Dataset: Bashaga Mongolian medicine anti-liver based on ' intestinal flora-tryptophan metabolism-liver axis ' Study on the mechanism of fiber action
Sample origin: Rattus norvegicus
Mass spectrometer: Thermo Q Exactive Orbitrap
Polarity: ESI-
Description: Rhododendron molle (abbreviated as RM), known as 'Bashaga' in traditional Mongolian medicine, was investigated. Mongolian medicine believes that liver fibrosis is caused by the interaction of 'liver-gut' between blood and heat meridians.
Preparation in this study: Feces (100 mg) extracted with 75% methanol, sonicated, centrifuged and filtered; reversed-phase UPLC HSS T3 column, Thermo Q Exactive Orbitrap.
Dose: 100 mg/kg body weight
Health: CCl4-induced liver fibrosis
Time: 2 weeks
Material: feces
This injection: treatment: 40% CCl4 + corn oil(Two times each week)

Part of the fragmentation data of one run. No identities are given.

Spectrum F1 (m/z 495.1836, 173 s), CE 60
61.9869 (1.00)
59.0125 (0.05)
287.6963 (0.04)
360.3566 (0.04)
396.2346 (0.03)
79.9555 (0.03)
371.8181 (0.03)
109.9191 (0.03)
55.9402 (0.03)
53.9179 (0.03)

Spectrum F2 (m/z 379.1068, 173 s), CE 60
79.9558 (1.00)
61.9867 (0.29)
80.9637 (0.17)
76.9688 (0.09)
124.8685 (0.08)
83.8719 (0.08)
82.9047 (0.07)

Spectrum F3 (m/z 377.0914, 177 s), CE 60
80.9636 (1.00)
79.9558 (0.23)
61.9869 (0.06)
159.9549 (0.03)
338.7559 (0.03)
74.9424 (0.03)
184.1667 (0.03)
72.9283 (0.02)

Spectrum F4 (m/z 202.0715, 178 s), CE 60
79.9558 (1.00)
73.0279 (0.84)
59.0120 (0.75)
168.0368 (0.75)
72.0437 (0.72)
183.9795 (0.64)
53.0737 (0.58)

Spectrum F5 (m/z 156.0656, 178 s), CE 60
61.9868 (1.00)
76.2357 (0.91)
58.1279 (0.79)
54.1514 (0.75)
51.4018 (0.70)

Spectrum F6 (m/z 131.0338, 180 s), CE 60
87.0437 (1.00)
69.0330 (0.27)
92.3441 (0.10)
52.3634 (0.08)
78.3271 (0.07)
112.2182 (0.07)
104.8645 (0.07)
77.6098 (0.06)
89.3957 (0.06)
54.4483 (0.06)
63.7250 (0.06)
75.3283 (0.06)

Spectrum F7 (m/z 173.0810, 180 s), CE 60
57.0331 (1.00)
114.6947 (0.65)
81.7146 (0.61)
152.4413 (0.58)
128.0376 (0.55)
65.0768 (0.54)
65.5216 (0.51)

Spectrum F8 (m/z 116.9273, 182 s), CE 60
99.9243 (1.00)
116.9271 (0.15)
100.9244 (0.11)

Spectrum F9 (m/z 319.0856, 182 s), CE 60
80.9638 (1.00)
79.9560 (0.43)
99.9246 (0.08)
116.9275 (0.08)

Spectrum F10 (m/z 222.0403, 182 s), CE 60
91.0175 (1.00)
160.0391 (0.87)
79.9560 (0.68)
132.0442 (0.58)
108.0439 (0.44)
80.9637 (0.20)
131.0358 (0.18)
104.0491 (0.11)
107.0360 (0.10)

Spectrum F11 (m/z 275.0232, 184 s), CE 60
80.9637 (1.00)
79.9558 (0.75)
59.0123 (0.13)
71.0123 (0.06)

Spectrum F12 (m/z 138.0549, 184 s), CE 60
92.3441 (1.00)
94.0283 (0.90)
118.9427 (0.73)
79.9834 (0.60)
72.3591 (0.58)

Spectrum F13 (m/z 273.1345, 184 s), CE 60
80.9636 (1.00)
79.9558 (0.91)
59.0124 (0.10)
262.1057 (0.10)

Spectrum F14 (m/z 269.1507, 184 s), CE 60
79.9558 (1.00)
149.0999 (0.20)
163.8223 (0.19)
96.9584 (0.18)
76.1072 (0.17)

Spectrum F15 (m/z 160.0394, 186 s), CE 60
131.0363 (1.00)
160.0387 (0.63)
61.9868 (0.25)
104.0487 (0.23)
132.0442 (0.15)
59.0123 (0.14)
147.1919 (0.11)
117.9022 (0.11)
59.9641 (0.10)
60.9581 (0.09)
53.9704 (0.09)
53.9727 (0.09)

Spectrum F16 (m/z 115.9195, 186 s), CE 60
99.9243 (1.00)
97.9298 (0.02)

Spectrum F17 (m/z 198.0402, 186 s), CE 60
82.0283 (1.00)
61.9870 (0.26)
81.0203 (0.13)
83.0318 (0.03)
93.8613 (0.03)

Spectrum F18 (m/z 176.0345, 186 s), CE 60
162.3700 (1.00)
65.2712 (0.91)
148.1856 (0.90)
92.3410 (0.90)
150.3567 (0.90)
55.3562 (0.86)
51.3598 (0.82)
57.0684 (0.79)
68.7697 (0.78)
50.7187 (0.73)

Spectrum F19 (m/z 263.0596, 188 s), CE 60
80.9637 (1.00)
79.9557 (0.47)
92.3426 (0.21)
248.0163 (0.10)
57.6059 (0.09)
51.5012 (0.08)

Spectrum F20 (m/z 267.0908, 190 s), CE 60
79.9558 (1.00)
80.9636 (0.31)
96.9586 (0.07)
166.1347 (0.04)
171.9005 (0.04)
97.0867 (0.03)
235.0400 (0.03)

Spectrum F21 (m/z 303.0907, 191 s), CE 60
80.9636 (1.00)
79.9558 (0.47)
59.0123 (0.05)
103.1426 (0.04)
64.9411 (0.03)
84.9894 (0.03)

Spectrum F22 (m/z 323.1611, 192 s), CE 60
79.9558 (1.00)
122.0468 (0.82)
123.0550 (0.73)
80.9636 (0.56)
96.9589 (0.38)
149.0706 (0.24)
133.0398 (0.16)
108.0313 (0.15)
108.0439 (0.13)
116.0492 (0.10)
123.0317 (0.10)

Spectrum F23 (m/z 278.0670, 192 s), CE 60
79.9557 (1.00)
144.0443 (0.88)
160.0394 (0.73)
174.0549 (0.67)
80.9635 (0.65)
132.0442 (0.60)
131.0364 (0.33)
173.0476 (0.22)
186.0550 (0.20)
89.0101 (0.17)
61.9871 (0.16)

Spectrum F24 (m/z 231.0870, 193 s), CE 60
79.9557 (1.00)
94.0645 (0.69)
80.9636 (0.66)
99.9242 (0.32)
175.2009 (0.18)

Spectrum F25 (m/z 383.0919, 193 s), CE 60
80.9638 (1.00)
79.9557 (0.80)
344.2824 (0.12)
160.0377 (0.11)
61.9866 (0.10)
191.8337 (0.09)

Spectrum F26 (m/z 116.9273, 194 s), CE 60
99.9243 (1.00)
116.9272 (0.15)
100.9244 (0.10)

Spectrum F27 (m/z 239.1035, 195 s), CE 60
66.0333 (1.00)
79.9562 (0.54)
210.7785 (0.50)
223.1254 (0.47)
152.1591 (0.47)
96.9211 (0.45)
164.8667 (0.42)

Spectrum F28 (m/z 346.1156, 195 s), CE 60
79.9558 (1.00)
80.9636 (0.71)
61.9870 (0.14)
275.7211 (0.13)

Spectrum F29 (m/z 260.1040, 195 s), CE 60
79.9559 (1.00)
80.9634 (0.30)
103.9192 (0.16)
59.0122 (0.15)

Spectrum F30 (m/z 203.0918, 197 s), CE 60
138.6414 (1.00)
187.7610 (0.99)
69.8770 (0.96)
91.7640 (0.94)
159.0305 (0.93)
63.4143 (0.88)
73.2584 (0.86)

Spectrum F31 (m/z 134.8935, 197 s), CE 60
92.0238 (1.00)
60.0158 (0.66)
124.8661 (0.66)
97.8698 (0.61)

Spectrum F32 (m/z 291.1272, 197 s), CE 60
80.9637 (1.00)
79.9557 (0.18)
92.3400 (0.04)
128.7276 (0.04)
268.1163 (0.04)
118.2784 (0.04)
53.8712 (0.03)
76.6169 (0.03)
52.0856 (0.03)

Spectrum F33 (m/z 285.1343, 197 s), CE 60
79.9559 (1.00)
80.9637 (0.27)
59.0124 (0.17)
152.0333 (0.12)
55.9948 (0.09)

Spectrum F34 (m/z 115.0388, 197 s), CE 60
99.9244 (1.00)
97.9299 (0.89)
62.9242 (0.11)
108.0899 (0.11)

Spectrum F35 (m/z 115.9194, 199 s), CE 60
99.9243 (1.00)
97.9298 (0.02)

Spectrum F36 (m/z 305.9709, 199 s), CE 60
160.0392 (1.00)
215.9743 (0.19)
119.0487 (0.13)
80.9636 (0.12)
159.0314 (0.10)
132.0440 (0.09)
79.9558 (0.08)
161.0428 (0.08)
162.0548 (0.05)
96.9586 (0.05)
147.0312 (0.05)
131.0358 (0.02)
89.0381 (0.02)
144.0446 (0.02)

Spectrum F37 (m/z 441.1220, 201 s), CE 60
79.9559 (1.00)
80.9635 (0.22)
435.8671 (0.04)
119.8404 (0.04)
219.1423 (0.04)
175.0046 (0.04)
200.2065 (0.04)
128.8520 (0.03)
63.9985 (0.03)

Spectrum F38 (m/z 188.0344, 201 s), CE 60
99.9240 (1.00)
61.9868 (0.96)
85.2283 (0.65)
72.8390 (0.65)
73.4100 (0.62)
92.3418 (0.61)
131.0351 (0.55)
111.7953 (0.54)
91.2253 (0.53)
59.6801 (0.52)
62.7776 (0.51)
70.6652 (0.50)

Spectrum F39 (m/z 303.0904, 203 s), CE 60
79.9558 (1.00)
80.9637 (0.91)
96.9590 (0.04)
218.9829 (0.04)
187.0776 (0.04)
59.0124 (0.03)
80.0004 (0.03)
111.0533 (0.03)
134.1377 (0.03)

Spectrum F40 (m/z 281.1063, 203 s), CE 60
79.9559 (1.00)
96.9586 (0.20)
80.9636 (0.08)
180.0282 (0.03)
128.1258 (0.03)

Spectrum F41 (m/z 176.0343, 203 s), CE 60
132.0444 (1.00)
94.0275 (0.59)
66.0876 (0.59)

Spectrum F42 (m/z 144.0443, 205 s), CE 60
99.9242 (1.00)
70.1717 (0.98)
74.8041 (0.88)
140.7707 (0.88)
81.1547 (0.86)
133.8083 (0.82)
64.3256 (0.79)
82.2600 (0.75)
75.0285 (0.71)

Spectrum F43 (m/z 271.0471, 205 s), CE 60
175.8093 (1.00)
107.9218 (0.97)
121.0729 (0.93)
117.0049 (0.84)

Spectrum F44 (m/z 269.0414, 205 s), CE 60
61.9868 (1.00)
161.9488 (0.07)
154.9821 (0.07)
96.9580 (0.06)
220.9227 (0.06)
216.0083 (0.05)

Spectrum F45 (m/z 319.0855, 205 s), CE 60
80.9636 (1.00)
79.9558 (0.94)
203.1596 (0.16)
181.8608 (0.14)

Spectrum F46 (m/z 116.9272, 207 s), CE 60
99.9243 (1.00)
116.9271 (0.19)
100.9245 (0.09)

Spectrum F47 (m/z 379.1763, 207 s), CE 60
79.9559 (1.00)
80.9637 (0.90)
73.0280 (0.49)
61.9867 (0.47)
96.9587 (0.45)
195.0785 (0.25)
245.1560 (0.25)
147.9589 (0.24)
73.9289 (0.24)
199.2191 (0.24)

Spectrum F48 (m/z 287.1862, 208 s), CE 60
80.9636 (1.00)
79.9557 (0.35)
287.1859 (0.29)
95.0487 (0.28)
97.0644 (0.17)
123.0803 (0.14)
71.0486 (0.13)
151.1115 (0.12)
124.0518 (0.11)
98.0358 (0.09)
57.0330 (0.08)
107.0486 (0.08)
108.0779 (0.07)
81.0330 (0.07)
86.0213 (0.07)
69.0329 (0.06)
59.0124 (0.06)

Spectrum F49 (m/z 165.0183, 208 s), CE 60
61.9868 (1.00)
121.0279 (0.77)
91.5170 (0.60)
82.5987 (0.59)
119.7087 (0.57)
116.1171 (0.54)
133.5328 (0.54)

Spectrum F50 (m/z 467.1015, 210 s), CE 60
79.9558 (1.00)
80.9637 (0.13)
61.9868 (0.05)
93.0442 (0.03)
96.9586 (0.02)

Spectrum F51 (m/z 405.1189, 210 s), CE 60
79.9558 (1.00)
80.9636 (0.97)
61.9868 (0.36)
96.9591 (0.23)
97.0560 (0.22)
277.8315 (0.21)
76.0270 (0.20)
260.1894 (0.18)
74.0906 (0.18)

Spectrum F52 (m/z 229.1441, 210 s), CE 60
123.0805 (1.00)
137.0961 (0.99)
97.0645 (0.86)
229.1434 (0.69)
108.0311 (0.61)
57.0332 (0.61)
139.1114 (0.60)
86.9782 (0.55)

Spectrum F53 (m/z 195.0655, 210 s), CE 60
81.0331 (1.00)
103.9189 (0.20)
123.0437 (0.07)
61.9868 (0.07)
116.0490 (0.07)
59.0123 (0.07)
82.0363 (0.06)
79.9557 (0.03)

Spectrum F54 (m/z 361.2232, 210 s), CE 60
79.9558 (1.00)
80.9637 (0.92)
61.9868 (0.50)
57.0329 (0.47)
96.9588 (0.25)
83.0486 (0.21)
132.0442 (0.13)
313.0748 (0.12)
77.9579 (0.11)
80.0248 (0.10)

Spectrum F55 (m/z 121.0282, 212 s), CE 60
92.3426 (1.00)
121.0280 (0.76)
106.7249 (0.22)
105.1101 (0.18)
51.8614 (0.16)
57.7305 (0.16)

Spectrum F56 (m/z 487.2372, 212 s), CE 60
80.9637 (1.00)
79.9558 (0.11)
487.2387 (0.02)

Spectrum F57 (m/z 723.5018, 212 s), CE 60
509.5852 (1.00)
345.7749 (0.97)
171.1527 (0.81)
180.8097 (0.80)
233.0435 (0.79)

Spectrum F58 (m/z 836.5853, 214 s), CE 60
130.0854 (1.00)
750.1132 (0.75)
655.0499 (0.74)
58.0283 (0.72)
129.1017 (0.68)
350.2804 (0.65)
165.1225 (0.56)

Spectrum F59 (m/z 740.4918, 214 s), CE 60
61.9869 (1.00)
92.3427 (0.02)

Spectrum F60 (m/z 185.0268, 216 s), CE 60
79.9558 (1.00)
121.0645 (0.12)
185.0272 (0.08)
119.0486 (0.02)
